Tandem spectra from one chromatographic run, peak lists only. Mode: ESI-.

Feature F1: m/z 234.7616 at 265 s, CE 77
132.868 ... 19 / 134.866 ... 100 / 136.863 ... 47 / 234.762 ... 12

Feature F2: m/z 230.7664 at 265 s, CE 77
132.868 ... 100 / 230.767 ... 4

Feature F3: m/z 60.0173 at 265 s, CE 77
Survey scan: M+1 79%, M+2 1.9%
59.985 ... 1 / 60.017 ... 100

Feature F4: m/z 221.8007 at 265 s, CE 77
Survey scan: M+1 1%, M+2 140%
123.902 ... 100 / 221.801 ... 14

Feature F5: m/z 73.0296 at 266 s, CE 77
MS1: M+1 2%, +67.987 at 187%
47.576 ... 6 / 73.030 ... 100

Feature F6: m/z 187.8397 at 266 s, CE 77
52.669 ... 12 / 68.667 ... 10 / 77.231 ... 10 / 123.902 ... 100 / 141.141 ... 8

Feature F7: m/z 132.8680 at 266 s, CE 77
65.015 ... 1 / 132.868 ... 100

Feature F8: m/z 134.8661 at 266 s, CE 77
134.830 ... 1 / 134.866 ... 100 / 134.893 ... 1 / 134.908 ... 1

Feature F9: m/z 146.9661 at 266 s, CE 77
45.993 ... 4 / 56.250 ... 2 / 61.988 ... 100

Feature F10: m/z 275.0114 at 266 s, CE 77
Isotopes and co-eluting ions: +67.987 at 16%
89.878 ... 2 / 102.894 ... 3 / 106.041 ... 100 / 121.996 ... 3

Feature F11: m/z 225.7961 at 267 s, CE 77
123.902 ... 26 / 125.900 ... 100 / 127.897 ... 23 / 225.796 ... 26

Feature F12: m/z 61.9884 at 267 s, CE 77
45.994 ... 8 / 61.988 ... 100

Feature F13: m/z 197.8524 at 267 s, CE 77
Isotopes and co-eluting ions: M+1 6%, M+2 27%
50.007 ... 4 / 61.988 ... 100 / 107.045 ... 4 / 157.054 ... 4

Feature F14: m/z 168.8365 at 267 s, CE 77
41.423 ... 19 / 41.947 ... 18 / 48.483 ... 20 / 49.120 ... 19 / 87.585 ... 19 / 168.837 ... 100

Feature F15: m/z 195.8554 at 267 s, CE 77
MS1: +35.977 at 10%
45.994 ... 4 / 61.988 ... 100 / 97.042 ... 4 / 107.037 ... 6 / 142.056 ... 4

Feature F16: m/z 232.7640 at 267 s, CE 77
132.868 ... 69 / 134.866 ... 100 / 214.914 ... 3 / 232.764 ... 9

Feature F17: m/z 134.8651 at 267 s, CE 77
134.830 ... 1 / 134.839 ... 1 / 134.866 ... 100 / 135.046 ... 1

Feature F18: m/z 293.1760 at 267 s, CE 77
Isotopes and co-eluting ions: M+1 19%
68.092 ... 5 / 71.014 ... 6 / 77.898 ... 5 / 94.010 ... 5 / 106.042 ... 16 / 123.902 ... 6 / 143.151 ... 4 / 145.890 ... 4 / 192.116 ... 7 / 194.973 ... 23 / 220.147 ... 48 / 221.155 ... 100 / 236.106 ... 57 / 274.881 ... 6

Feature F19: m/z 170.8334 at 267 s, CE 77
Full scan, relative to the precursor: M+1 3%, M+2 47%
95.005 ... 12 / 146.988 ... 11 / 170.833 ... 100

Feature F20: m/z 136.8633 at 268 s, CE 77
42.985 ... 1 / 59.014 ... 5 / 61.952 ... 1 / 92.977 ... 4 / 136.863 ... 100

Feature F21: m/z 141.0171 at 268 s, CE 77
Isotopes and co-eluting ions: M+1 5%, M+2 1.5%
59.014 ... 100

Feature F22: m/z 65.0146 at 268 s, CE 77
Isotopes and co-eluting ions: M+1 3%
40.999 ... 1 / 65.015 ... 100

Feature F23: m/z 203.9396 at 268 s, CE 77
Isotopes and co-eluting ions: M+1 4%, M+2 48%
106.041 ... 100 / 114.936 ... 4 / 123.903 ... 8 / 125.900 ... 15 / 176.990 ... 2 / 203.940 ... 20

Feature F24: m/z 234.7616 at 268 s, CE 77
132.868 ... 18 / 134.866 ... 100 / 136.863 ... 48 / 234.762 ... 11

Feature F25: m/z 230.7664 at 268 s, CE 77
132.868 ... 100 / 230.767 ... 4

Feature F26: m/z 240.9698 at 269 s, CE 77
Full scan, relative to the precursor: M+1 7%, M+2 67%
59.014 ... 100 / 116.935 ... 12 / 138.861 ... 8 / 238.265 ... 8

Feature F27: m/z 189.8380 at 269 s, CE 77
43.907 ... 9 / 44.613 ... 8 / 45.672 ... 9 / 59.672 ... 9 / 85.348 ... 10 / 123.903 ... 59 / 125.900 ... 100

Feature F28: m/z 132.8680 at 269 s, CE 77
132.833 ... 1 / 132.842 ... 1 / 132.868 ... 100 / 132.911 ... 1

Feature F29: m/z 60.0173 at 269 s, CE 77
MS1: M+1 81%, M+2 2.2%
59.985 ... 1 / 60.017 ... 100

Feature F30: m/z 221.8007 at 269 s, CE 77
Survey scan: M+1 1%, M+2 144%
123.902 ... 100 / 221.801 ... 13

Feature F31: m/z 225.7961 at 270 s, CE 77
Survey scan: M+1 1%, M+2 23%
103.957 ... 2 / 123.902 ... 23 / 125.900 ... 100 / 127.898 ... 26 / 225.796 ... 29

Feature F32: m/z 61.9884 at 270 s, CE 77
45.994 ... 7 / 61.988 ... 100

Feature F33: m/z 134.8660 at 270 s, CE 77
134.866 ... 100 / 134.893 ... 1 / 134.908 ... 1 / 135.045 ... 1

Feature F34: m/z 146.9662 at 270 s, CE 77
45.993 ... 5 / 61.988 ... 100 / 96.013 ... 2

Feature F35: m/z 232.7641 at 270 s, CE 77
132.868 ... 74 / 134.866 ... 100 / 232.764 ... 11

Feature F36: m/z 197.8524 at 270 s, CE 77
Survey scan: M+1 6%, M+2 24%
45.994 ... 5 / 61.988 ... 100

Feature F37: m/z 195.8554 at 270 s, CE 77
45.994 ... 4 / 46.999 ... 3 / 53.918 ... 4 / 61.988 ... 100 / 107.037 ... 9 / 107.045 ... 9 / 121.850 ... 4 / 161.212 ... 4

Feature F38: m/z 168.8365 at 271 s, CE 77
41.205 ... 14 / 46.494 ... 14 / 168.837 ... 100

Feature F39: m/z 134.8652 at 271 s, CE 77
134.838 ... 1 / 134.866 ... 100

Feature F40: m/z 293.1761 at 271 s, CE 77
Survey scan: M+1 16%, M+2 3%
71.014 ... 5 / 106.042 ... 16 / 133.871 ... 4 / 169.832 ... 5 / 192.115 ... 5 / 193.159 ... 5 / 194.974 ... 13 / 220.147 ... 52 / 221.155 ... 100 / 236.105 ... 67 / 274.881 ... 8

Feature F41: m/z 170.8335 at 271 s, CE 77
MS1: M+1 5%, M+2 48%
71.046 ... 18 / 76.014 ... 15 / 170.834 ... 100

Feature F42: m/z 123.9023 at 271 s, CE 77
41.015 ... 11 / 82.041 ... 8 / 123.902 ... 100

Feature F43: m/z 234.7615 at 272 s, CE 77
132.868 ... 18 / 134.866 ... 100 / 136.863 ... 50 / 234.761 ... 9

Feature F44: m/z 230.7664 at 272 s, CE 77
132.868 ... 100 / 230.767 ... 5

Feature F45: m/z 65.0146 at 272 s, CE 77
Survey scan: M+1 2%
52.731 ... 1 / 65.015 ... 100

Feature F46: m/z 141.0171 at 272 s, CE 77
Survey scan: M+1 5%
59.014 ... 100

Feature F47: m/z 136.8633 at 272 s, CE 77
54.058 ... 1 / 59.014 ... 6 / 92.977 ... 4 / 136.863 ... 100

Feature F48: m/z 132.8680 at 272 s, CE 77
65.014 ... 1 / 132.868 ... 100

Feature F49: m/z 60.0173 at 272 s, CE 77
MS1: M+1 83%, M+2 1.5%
60.017 ... 100

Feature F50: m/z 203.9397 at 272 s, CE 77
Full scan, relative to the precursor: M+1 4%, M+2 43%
61.989 ... 5 / 83.025 ... 4 / 106.041 ... 100 / 123.903 ... 16 / 125.900 ... 31 / 203.939 ... 5

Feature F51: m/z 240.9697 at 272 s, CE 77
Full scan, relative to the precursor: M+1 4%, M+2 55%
59.014 ... 100 / 138.860 ... 6 / 141.165 ... 5

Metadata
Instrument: Thermo Orbitrap Exploris 240
Run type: blank
Run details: material: Bacterial cells
Data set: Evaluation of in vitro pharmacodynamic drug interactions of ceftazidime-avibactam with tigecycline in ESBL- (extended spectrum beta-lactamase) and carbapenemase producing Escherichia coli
